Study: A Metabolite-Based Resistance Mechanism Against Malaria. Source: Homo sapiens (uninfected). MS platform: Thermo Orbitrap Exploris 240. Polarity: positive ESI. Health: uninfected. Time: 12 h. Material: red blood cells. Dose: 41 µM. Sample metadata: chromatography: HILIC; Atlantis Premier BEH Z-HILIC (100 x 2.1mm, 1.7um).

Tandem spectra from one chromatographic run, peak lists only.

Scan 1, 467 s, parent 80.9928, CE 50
m/z	76.8113	43.1260
RA	967	1000

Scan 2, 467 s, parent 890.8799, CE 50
m/z	240.4166	183.3367	109.4632
RA	851	1000	950

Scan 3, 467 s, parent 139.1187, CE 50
m/z	111.0923	92.1104	83.9938	74.0870	70.0650
RA	441	1000	275	433	501

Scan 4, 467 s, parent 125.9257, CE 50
m/z	108.0441	95.9935	93.9049
RA	1000	427	464

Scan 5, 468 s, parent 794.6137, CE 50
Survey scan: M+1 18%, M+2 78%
m/z	294.1886	290.8470	206.8859	195.7647	122.9243
RA	43	315	606	47	1000

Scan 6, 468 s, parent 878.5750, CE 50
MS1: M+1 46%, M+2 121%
m/z	757.9164	657.5145	349.6790	290.8466	206.8859	146.0816	122.9244	119.0312
RA	63	63	56	318	530	54	1000	64

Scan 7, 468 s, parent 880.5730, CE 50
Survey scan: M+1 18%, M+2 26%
m/z	816.2227	506.5825	292.8457	290.8483	208.8843	206.8857	187.1925	124.9228	122.9244
RA	91	88	226	350	194	447	82	309	1000

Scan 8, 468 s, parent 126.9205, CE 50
m/z	114.5172	58.1799	49.5358	48.0470	40.9612
RA	286	257	278	283	1000

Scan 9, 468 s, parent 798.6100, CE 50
m/z	387.7480	208.8842	124.9225	122.9248
RA	317	371	786	1000

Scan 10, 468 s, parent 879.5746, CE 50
m/z	692.6542	290.8467	206.8854	167.0098	122.9244
RA	251	305	477	258	1000

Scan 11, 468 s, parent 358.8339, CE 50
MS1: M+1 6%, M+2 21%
m/z	246.4863	238.8699	98.8271	95.2348	89.1314	50.6386
RA	1000	866	761	758	801	832

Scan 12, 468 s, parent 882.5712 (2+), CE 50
m/z	1333.2163	592.2081	417.6436	292.8433	242.7155	206.8872	177.9206
RA	694	689	823	686	620	1000	713

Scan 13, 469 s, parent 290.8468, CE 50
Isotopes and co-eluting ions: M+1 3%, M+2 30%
m/z	122.9244
RA	1000

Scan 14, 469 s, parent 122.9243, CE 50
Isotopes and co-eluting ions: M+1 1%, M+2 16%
m/z	122.9246	99.9523	80.0498	76.0941	40.9326
RA	997	192	317	1000	211

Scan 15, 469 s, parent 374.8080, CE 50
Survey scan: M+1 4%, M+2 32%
m/z	296.5269	288.1987	122.9247	94.7785	73.6641
RA	261	219	1000	241	197

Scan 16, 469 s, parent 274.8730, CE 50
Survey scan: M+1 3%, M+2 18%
m/z	196.7724	128.5780	122.9250	119.9205	104.2057	50.4510
RA	544	433	1000	519	477	492

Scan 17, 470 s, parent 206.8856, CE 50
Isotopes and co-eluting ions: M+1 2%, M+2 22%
m/z	122.9244	62.5428	49.4945
RA	1000	92	103

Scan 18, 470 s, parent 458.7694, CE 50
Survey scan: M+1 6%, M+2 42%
m/z	271.3153	206.8863	184.6882	152.6766	122.9243	58.5339	50.5009
RA	72	193	71	74	1000	73	76

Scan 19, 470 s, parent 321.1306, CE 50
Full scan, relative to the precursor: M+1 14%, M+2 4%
m/z	321.1328	153.0119	104.3413	95.1037	62.5010
RA	877	939	767	1000	857

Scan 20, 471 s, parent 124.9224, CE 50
m/z	107.0603	78.9053	40.9612
RA	236	143	1000

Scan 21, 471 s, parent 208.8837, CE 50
m/z	197.6143	99.4057	95.0222	81.3542	70.8494	51.0493
RA	835	957	1000	936	912	776

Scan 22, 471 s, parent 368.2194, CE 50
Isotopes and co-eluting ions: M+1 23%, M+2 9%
m/z	236.4759	216.1384	116.0865
RA	914	1000	984

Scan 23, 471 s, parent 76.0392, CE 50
m/z	76.0393	69.4351	67.7541	64.3904	57.3187
RA	1000	669	605	604	619

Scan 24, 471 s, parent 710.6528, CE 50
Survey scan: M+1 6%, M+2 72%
m/z	306.0811	296.1822	206.8863	122.9249
RA	233	222	311	1000

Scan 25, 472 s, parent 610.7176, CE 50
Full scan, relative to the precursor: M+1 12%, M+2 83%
m/z	377.4385	362.1120	126.7927	122.9247	95.5393
RA	323	406	360	1000	380

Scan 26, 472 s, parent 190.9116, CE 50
m/z	126.1491	94.9438	58.4817	46.8589
RA	664	868	1000	822

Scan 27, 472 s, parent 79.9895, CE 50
m/z	76.4427	58.7158	57.0361	50.8974	46.1583
RA	794	920	996	865	1000

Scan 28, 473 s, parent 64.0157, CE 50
m/z	52.7896	46.7890	42.9904
RA	947	1000	891

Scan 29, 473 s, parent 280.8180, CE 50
m/z	228.4234	189.2220	112.8958	84.2341
RA	477	466	1000	408

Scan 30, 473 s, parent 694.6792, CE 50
m/z	267.7820	188.3934	128.0735	122.9250	93.4398	78.1899
RA	561	472	490	1000	602	480

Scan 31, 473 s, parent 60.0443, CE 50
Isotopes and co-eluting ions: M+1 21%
m/z	60.0443	51.7337	43.0178	42.0338
RA	1000	11	368	19

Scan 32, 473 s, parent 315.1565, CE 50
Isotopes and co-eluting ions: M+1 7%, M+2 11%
m/z	281.0833	106.5069	93.9035	68.8996
RA	1000	827	880	913

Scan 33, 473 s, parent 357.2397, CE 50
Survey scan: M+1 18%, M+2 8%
m/z	224.6550	168.1393	116.1583	74.7806
RA	764	1000	914	846

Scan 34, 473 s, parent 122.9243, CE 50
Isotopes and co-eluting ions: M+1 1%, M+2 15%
m/z	92.8735	80.0496	76.0942
RA	198	522	1000

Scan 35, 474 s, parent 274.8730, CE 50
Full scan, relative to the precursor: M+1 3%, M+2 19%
m/z	126.7362	122.9248	116.2083	111.9649	96.3865	86.4148	69.3876	69.1891	54.8545
RA	371	1000	353	351	311	356	293	316	329

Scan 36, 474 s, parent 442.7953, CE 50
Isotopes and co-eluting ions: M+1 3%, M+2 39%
m/z	122.9244	101.9249	66.1255
RA	1000	407	346

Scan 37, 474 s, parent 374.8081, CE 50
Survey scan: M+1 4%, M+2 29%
m/z	220.5330	205.9417	89.5706	74.1428
RA	848	805	950	1000

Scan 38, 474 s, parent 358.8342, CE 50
m/z	205.7191	154.3783	129.8666	110.0732	107.0660	94.5511	78.5209
RA	933	904	959	1000	854	904	869

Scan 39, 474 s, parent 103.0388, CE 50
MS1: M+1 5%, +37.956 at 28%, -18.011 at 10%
m/z	86.0965	72.0785	58.0651
RA	1000	261	534

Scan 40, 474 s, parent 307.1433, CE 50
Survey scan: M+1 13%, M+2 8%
m/z	261.1377	187.0535	187.0296	101.9577
RA	1000	640	439	396

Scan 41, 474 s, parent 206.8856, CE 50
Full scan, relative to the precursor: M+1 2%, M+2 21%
m/z	194.0846	189.1044	122.9249	68.0003	59.9638
RA	485	456	1000	542	492

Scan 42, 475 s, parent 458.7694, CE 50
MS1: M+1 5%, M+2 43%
m/z	336.6418	172.3526	122.9247	95.2316	80.5487	63.2357
RA	218	219	1000	269	215	254

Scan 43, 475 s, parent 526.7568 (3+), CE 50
m/z	417.4428	386.8778	336.5486	206.8855	161.6134	161.5492
RA	805	693	820	1000	820	847

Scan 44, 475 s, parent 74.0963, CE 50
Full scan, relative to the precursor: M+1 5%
m/z	74.0964	46.0651
RA	1000	108

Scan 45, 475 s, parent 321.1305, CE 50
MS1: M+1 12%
m/z	182.4695	51.1769
RA	1000	947

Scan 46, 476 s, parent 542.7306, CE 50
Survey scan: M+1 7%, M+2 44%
m/z	327.3485	249.0044	122.9246
RA	436	473	1000

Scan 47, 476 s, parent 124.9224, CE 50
m/z	107.0607	42.0422	40.9613
RA	1000	464	556

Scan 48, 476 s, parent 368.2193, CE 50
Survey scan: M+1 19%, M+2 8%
m/z	343.4438	53.2175	50.2639
RA	1000	921	846

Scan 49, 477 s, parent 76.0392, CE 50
m/z	76.0391	50.9881
RA	1000	832

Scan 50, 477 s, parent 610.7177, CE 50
m/z	294.6317	292.3988	134.1195	72.0166
RA	778	1000	918	755

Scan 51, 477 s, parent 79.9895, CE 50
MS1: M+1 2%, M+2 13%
m/z	65.8260	60.5200	51.3117
RA	902	1000	963

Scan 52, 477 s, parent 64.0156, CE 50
m/z	56.8635	48.8095	43.1816	41.1207
RA	841	904	868	1000

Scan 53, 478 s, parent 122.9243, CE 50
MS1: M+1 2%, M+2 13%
m/z	117.9707	80.0497	76.0941	50.9060
RA	158	370	1000	167

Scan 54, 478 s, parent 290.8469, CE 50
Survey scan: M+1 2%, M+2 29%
m/z	126.1575	122.9247	64.6940	60.1131	51.5048
RA	183	1000	199	224	212

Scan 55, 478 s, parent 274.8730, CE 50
m/z	208.4019	122.9246	105.1738	76.3305
RA	440	1000	352	300

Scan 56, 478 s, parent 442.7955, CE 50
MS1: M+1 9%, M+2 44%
m/z	440.1087	192.8932	122.9245	106.0731
RA	560	500	1000	520

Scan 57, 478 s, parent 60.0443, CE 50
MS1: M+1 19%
m/z	60.0443	43.0178	42.0338
RA	1000	351	18

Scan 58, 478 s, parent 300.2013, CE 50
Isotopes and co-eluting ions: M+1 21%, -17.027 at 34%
m/z	161.6944	147.9810	112.0292	95.7065	85.8612	74.6859
RA	979	896	980	903	923	1000

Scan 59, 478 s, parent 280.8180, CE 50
m/z	213.8231	112.8960	77.2706
RA	1000	973	998

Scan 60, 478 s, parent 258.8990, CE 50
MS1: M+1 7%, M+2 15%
m/z	158.3243	132.8895	101.2386	76.1866	69.1647	65.6637	55.6062	54.5216
RA	1000	836	771	695	822	761	771	895
